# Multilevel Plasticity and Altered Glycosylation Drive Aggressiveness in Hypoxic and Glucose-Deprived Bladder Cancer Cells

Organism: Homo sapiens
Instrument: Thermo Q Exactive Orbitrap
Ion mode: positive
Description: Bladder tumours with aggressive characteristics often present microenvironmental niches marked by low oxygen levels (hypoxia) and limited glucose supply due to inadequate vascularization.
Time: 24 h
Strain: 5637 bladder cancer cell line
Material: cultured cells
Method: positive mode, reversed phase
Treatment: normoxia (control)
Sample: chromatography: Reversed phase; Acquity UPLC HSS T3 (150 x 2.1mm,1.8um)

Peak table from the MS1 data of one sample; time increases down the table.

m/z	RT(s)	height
295.226	500	6.1e4
199.130	500	5.3e4
153.055	500	4.3e4
159.157	501	5.4e4
253.180	501	5.0e4
504.456	501	4.7e4
285.131	501	4.6e4
135.981	503	1.2e5
225.029	503	1.1e5
127.075	503	1.0e5
123.049	503	7.5e4
135.102	503	5.8e4
306.243	503	5.7e4
114.088	503	5.0e4
100.025	503	4.3e4
365.136	504	2.9e5
349.162	504	1.0e5
172.153	504	6.5e4
207.159	504	5.7e4
538.162	504	5.3e4
183.138	504	4.2e4
343.154	505	2.2e5
493.376	505	8.3e4
381.110	505	4.9e4
129.127	505	4.7e4
356.279	507	1.3e5
84.509	507	5.8e4
84.012	507	4.0e4
421.232	508	2.7e5
219.607	508	2.2e5
277.180	508	2.0e5
199.094	508	1.8e5
464.314	508	1.7e5
312.253	508	1.7e5
703.573	508	1.7e5
317.209	508	1.3e5
405.259	508	9.7e4
105.034	508	9.6e4
360.180	508	8.6e4
141.110	508	5.6e4
